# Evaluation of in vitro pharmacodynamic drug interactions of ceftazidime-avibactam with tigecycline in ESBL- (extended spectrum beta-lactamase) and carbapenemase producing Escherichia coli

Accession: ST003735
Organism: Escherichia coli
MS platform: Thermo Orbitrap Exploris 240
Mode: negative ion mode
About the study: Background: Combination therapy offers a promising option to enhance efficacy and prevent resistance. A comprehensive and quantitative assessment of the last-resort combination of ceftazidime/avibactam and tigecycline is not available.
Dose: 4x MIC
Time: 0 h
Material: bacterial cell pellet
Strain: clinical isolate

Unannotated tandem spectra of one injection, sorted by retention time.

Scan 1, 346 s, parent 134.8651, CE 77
strong (>30%): 134.8656
weak (<5%): 134.8300 134.8933 134.9077

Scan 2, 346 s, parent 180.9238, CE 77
strong (>30%): 83.0252
medium (5-30%): 41.0146 76.8944 112.9232 136.9668 170.8360 180.9240

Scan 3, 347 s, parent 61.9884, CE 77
strong (>30%): 61.9885
medium (5-30%): 45.9935

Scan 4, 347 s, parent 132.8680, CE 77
strong (>30%): 132.8681

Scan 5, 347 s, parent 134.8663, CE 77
strong (>30%): 134.8656
weak (<5%): 41.0538

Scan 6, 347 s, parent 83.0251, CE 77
strong (>30%): 41.0146 83.0252

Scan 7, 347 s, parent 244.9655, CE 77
strong (>30%): 59.0140
medium (5-30%): 54.4499 56.9593 103.2150 118.3213 153.3049 168.4490 212.3084

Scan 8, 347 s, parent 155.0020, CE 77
strong (>30%): 41.9985 111.0206 130.0876

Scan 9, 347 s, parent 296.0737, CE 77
strong (>30%): 61.9884
medium (5-30%): 58.4085 65.8145 68.3477 71.1930 92.4190 154.0297 199.6124 202.2404

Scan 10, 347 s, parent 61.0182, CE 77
strong (>30%): 61.0182

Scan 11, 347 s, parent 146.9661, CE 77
strong (>30%): 61.9885
medium (5-30%): 45.9936 71.0505
weak (<5%): 57.9757 105.0586

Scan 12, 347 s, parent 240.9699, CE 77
strong (>30%): 59.0140
weak (<5%): 101.0097 137.9562 143.0664 183.8504 211.8029 213.7556

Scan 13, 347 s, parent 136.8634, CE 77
strong (>30%): 136.8631
medium (5-30%): 46.0016

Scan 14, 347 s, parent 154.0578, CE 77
strong (>30%): 47.9995
medium (5-30%): 62.2984 83.3683 108.6622 111.7204 114.8690 154.0591

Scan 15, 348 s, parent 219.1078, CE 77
strong (>30%): 137.1047
medium (5-30%): 50.9441 56.0125 115.1139 117.9994

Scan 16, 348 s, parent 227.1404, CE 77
strong (>30%): 227.1410
medium (5-30%): 94.9692

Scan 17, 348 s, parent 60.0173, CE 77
strong (>30%): 60.0173

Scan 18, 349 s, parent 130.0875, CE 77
strong (>30%): 130.0876

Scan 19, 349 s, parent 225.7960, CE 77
strong (>30%): 125.9000
medium (5-30%): 123.9022 127.8969 225.7964
weak (<5%): 88.0997

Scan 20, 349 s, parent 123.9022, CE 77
strong (>30%): 123.9024
weak (<5%): 41.3643 47.3534 69.8887 72.2494 89.5725

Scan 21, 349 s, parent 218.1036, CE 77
strong (>30%): 59.0140 71.0505 88.0404 146.0824
medium (5-30%): 167.0115

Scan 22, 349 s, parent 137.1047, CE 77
strong (>30%): 137.1048
medium (5-30%): 136.8630
weak (<5%): 137.0777 137.0820 137.1263 137.1481

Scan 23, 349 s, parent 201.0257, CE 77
strong (>30%): 59.0139
medium (5-30%): 157.0355 201.0258
weak (<5%): 70.0040

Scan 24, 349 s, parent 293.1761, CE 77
strong (>30%): 220.1471 221.1549 236.1055
medium (5-30%): 71.0139 192.1164 193.1613
weak (<5%): 92.0246 141.8262 175.1325 249.1452

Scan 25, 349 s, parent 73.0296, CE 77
strong (>30%): 73.0296
medium (5-30%): 56.5668

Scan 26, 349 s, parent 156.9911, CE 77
strong (>30%): 59.0139
medium (5-30%): 96.8552 112.9233

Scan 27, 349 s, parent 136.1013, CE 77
strong (>30%): 136.1008
medium (5-30%): 45.9968 75.0707 82.9608

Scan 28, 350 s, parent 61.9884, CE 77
strong (>30%): 61.9885
medium (5-30%): 45.9935

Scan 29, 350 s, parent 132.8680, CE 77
strong (>30%): 132.8681
weak (<5%): 71.0140 86.0041

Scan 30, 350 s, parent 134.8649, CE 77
strong (>30%): 134.8657

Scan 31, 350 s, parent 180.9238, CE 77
strong (>30%): 83.0253
medium (5-30%): 41.0146 112.9230 180.9239
weak (<5%): 147.9703 170.9322

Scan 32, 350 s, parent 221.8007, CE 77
strong (>30%): 123.9023
medium (5-30%): 61.9886 221.8012
weak (<5%): 75.0193

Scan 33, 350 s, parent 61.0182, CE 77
strong (>30%): 61.0182

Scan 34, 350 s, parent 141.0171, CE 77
strong (>30%): 59.0139

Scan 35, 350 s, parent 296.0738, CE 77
strong (>30%): 61.9885
medium (5-30%): 180.1829 189.1291 248.4405

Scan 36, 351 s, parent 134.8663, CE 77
strong (>30%): 134.8657
weak (<5%): 89.8910 93.9457

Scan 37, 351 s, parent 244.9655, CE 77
strong (>30%): 59.0139
medium (5-30%): 64.4697 66.0387 86.3947 93.2136 192.2633 197.5570 203.1297

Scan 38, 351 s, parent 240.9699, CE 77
strong (>30%): 59.0139
weak (<5%): 58.0341 149.7516 214.5475

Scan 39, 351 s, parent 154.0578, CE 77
strong (>30%): 47.9995
weak (<5%): 91.1124 95.7888

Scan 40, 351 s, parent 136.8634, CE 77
strong (>30%): 136.8630
weak (<5%): 88.0803

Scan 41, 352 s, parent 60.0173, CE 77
strong (>30%): 60.0173

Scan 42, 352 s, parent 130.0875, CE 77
strong (>30%): 130.0876
weak (<5%): 80.0871

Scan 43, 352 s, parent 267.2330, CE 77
strong (>30%): 267.2330
medium (5-30%): 131.5986

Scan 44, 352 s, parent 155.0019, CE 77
strong (>30%): 41.3806 63.5387 78.6543 81.5395 84.0340 88.3541

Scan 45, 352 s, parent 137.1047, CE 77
strong (>30%): 137.1048
medium (5-30%): 136.8630
weak (<5%): 137.0679 137.1487

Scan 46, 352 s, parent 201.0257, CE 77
strong (>30%): 59.0139
medium (5-30%): 157.0360
weak (<5%): 201.0268

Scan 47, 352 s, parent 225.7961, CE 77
strong (>30%): 125.8999
medium (5-30%): 123.9025 127.8974 225.7975
weak (<5%): 69.0665 136.8647

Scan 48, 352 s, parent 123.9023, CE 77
strong (>30%): 123.9023
weak (<5%): 42.5140 45.3312 46.1033 48.1666 50.3757 57.2162 70.0058 104.8918

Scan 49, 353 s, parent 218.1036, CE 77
strong (>30%): 88.0406 146.0827
medium (5-30%): 58.9365 59.0141 71.0504 128.8502

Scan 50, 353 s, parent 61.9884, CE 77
strong (>30%): 61.9885
medium (5-30%): 45.9935

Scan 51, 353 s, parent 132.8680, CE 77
strong (>30%): 132.8681
weak (<5%): 93.8879

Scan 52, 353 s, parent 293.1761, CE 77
strong (>30%): 220.1471 221.1549 236.1059
medium (5-30%): 71.0142 192.1163 193.1609
weak (<5%): 106.0092

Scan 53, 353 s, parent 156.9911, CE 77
strong (>30%): 59.0140
medium (5-30%): 71.5617 105.3701 112.9229 139.7880

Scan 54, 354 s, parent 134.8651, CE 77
strong (>30%): 134.8656
weak (<5%): 73.9783

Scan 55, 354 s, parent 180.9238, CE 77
strong (>30%): 83.0252
medium (5-30%): 41.0145 112.9229 137.8831 137.8969 180.9236

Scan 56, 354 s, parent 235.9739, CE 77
strong (>30%): 59.0139
medium (5-30%): 177.0939 192.1152

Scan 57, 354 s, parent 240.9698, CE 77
strong (>30%): 59.0139
weak (<5%): 54.7883 69.3298 120.4406 151.0560

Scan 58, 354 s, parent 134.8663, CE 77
strong (>30%): 134.8656

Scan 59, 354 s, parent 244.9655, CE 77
strong (>30%): 59.0139
medium (5-30%): 82.7390 114.8314 169.4837 213.9802

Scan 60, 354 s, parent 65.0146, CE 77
strong (>30%): 65.0146
medium (5-30%): 50.6971

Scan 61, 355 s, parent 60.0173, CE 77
strong (>30%): 60.0173

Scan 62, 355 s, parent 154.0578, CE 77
strong (>30%): 47.9995
weak (<5%): 154.0576

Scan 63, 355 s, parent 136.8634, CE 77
strong (>30%): 136.8631
weak (<5%): 46.0016 54.9872 90.0961

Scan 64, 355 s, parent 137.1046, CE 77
strong (>30%): 137.1048
weak (<5%): 90.0961

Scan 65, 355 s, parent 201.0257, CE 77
strong (>30%): 59.0139
medium (5-30%): 157.0363 201.0265

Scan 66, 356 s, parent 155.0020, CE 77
strong (>30%): 41.2433 47.6126 56.7878 140.1313

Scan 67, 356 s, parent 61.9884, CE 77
strong (>30%): 61.9885
medium (5-30%): 45.9935

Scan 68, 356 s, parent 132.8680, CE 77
strong (>30%): 132.8681
weak (<5%): 71.0141

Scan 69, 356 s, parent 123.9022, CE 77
strong (>30%): 123.9022
weak (<5%): 43.6660 48.7830

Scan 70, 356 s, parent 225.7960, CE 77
strong (>30%): 125.8999 127.8976
medium (5-30%): 123.9022 225.7953
weak (<5%): 153.1794

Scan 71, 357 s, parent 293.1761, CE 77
strong (>30%): 220.1473 221.1546 236.1056
medium (5-30%): 192.1158 193.1603
weak (<5%): 71.0141

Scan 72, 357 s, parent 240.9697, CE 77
strong (>30%): 59.0139
weak (<5%): 66.6689 67.5256 73.6099 78.1495 116.6331 142.7442 159.5853 174.8301

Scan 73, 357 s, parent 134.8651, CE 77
strong (>30%): 134.8657

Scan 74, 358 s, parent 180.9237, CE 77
strong (>30%): 83.0254
medium (5-30%): 72.0916 143.0010 180.9238

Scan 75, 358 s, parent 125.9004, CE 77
strong (>30%): 125.9000
weak (<5%): 48.6049 51.1244 68.9639 69.2663 70.2458 77.3398

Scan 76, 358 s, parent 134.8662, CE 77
strong (>30%): 134.8657

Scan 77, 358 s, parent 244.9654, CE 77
strong (>30%): 59.0140
medium (5-30%): 61.3297 62.7851 88.3166 106.9959 162.9132 176.6677

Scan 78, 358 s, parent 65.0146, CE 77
strong (>30%): 65.0147

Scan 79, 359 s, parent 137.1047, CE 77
strong (>30%): 137.1048
weak (<5%): 46.0016 51.9369 73.9368 90.0960

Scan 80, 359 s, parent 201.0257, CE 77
strong (>30%): 59.0139
medium (5-30%): 157.0363
weak (<5%): 201.0259

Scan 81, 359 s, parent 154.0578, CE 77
strong (>30%): 47.9995
weak (<5%): 105.0510 154.0583

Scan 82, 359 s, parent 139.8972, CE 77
strong (>30%): 41.9986 139.8974
medium (5-30%): 42.0626 55.9588

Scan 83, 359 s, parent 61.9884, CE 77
strong (>30%): 61.9885
medium (5-30%): 45.9935

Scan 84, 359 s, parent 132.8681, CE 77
strong (>30%): 132.8681
weak (<5%): 133.0508

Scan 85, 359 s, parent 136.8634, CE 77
strong (>30%): 136.8630
weak (<5%): 53.0148 93.0348 117.0267

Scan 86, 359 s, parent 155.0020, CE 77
strong (>30%): 54.3976 94.1022

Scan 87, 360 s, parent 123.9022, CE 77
strong (>30%): 123.9023
weak (<5%): 40.4330 75.2846 121.1147

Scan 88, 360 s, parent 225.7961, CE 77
strong (>30%): 125.9001
medium (5-30%): 123.9025 127.8977 225.7963
weak (<5%): 142.8752

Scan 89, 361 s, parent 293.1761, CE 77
strong (>30%): 220.1468 221.1549 236.1053
medium (5-30%): 71.0142 192.1159 193.1605
weak (<5%): 50.9659

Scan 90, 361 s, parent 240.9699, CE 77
strong (>30%): 59.0139
weak (<5%): 69.9388 111.9068

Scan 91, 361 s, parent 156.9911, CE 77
strong (>30%): 59.0139
medium (5-30%): 107.0516 112.9228

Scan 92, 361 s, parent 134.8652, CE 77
strong (>30%): 134.8656

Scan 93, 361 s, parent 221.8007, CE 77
strong (>30%): 123.9022
medium (5-30%): 221.7990
weak (<5%): 191.8423 199.8749

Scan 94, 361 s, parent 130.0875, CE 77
strong (>30%): 130.0876
weak (<5%): 40.6157 57.1283 95.5161 98.0223 108.7664

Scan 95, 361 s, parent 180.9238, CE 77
strong (>30%): 83.0252
medium (5-30%): 41.0146 57.9102 112.9229 180.9238

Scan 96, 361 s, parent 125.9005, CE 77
strong (>30%): 125.9000
weak (<5%): 40.9393 47.3319 48.7462 66.1289

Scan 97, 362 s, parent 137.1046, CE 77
strong (>30%): 137.1047
weak (<5%): 81.8705 86.8897 93.0344

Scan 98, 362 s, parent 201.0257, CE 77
strong (>30%): 59.0139
medium (5-30%): 157.0364
weak (<5%): 201.0267

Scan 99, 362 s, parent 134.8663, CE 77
strong (>30%): 134.8656
weak (<5%): 134.8387 135.1593

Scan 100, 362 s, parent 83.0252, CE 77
strong (>30%): 41.0146 83.0253

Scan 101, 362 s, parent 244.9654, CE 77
strong (>30%): 59.0139
medium (5-30%): 73.4153 83.8520 86.5706 95.3415 100.3659

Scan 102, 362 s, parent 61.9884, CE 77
strong (>30%): 61.9885
medium (5-30%): 45.9935

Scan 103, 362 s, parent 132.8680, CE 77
strong (>30%): 132.8681
weak (<5%): 71.0142

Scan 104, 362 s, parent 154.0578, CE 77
strong (>30%): 47.9995
weak (<5%): 154.0578

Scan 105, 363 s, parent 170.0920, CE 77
strong (>30%): 72.0094 153.0656 170.0918
medium (5-30%): 128.1681

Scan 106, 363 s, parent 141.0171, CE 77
strong (>30%): 59.0139

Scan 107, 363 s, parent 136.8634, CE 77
strong (>30%): 136.8630
medium (5-30%): 93.0350
weak (<5%): 63.8897 112.0848

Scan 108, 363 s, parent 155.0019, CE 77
strong (>30%): 47.9154 63.2539 70.6678

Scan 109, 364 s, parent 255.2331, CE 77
strong (>30%): 255.2331
weak (<5%): 61.9886

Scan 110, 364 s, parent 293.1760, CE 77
strong (>30%): 220.1468 221.1548 236.1058
medium (5-30%): 71.0139 177.0940 192.1154 193.1603
weak (<5%): 163.8503

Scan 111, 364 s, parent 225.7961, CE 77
strong (>30%): 125.9001
medium (5-30%): 123.9019 127.8978 225.7968

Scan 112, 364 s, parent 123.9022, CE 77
strong (>30%): 123.9023
weak (<5%): 46.6215 95.3633

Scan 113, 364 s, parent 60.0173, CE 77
strong (>30%): 60.0173

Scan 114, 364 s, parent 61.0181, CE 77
strong (>30%): 61.0182

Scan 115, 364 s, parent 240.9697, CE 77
strong (>30%): 59.0139
weak (<5%): 71.8955 78.1131 78.9728

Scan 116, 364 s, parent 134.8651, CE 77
strong (>30%): 134.8656
weak (<5%): 85.9322

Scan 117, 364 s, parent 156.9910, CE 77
strong (>30%): 59.0139
medium (5-30%): 41.0770 44.4315 52.7056 59.2648 85.2782 112.9223
weak (<5%): 54.4987

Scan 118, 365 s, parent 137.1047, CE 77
strong (>30%): 137.1047
weak (<5%): 93.0347 116.8517
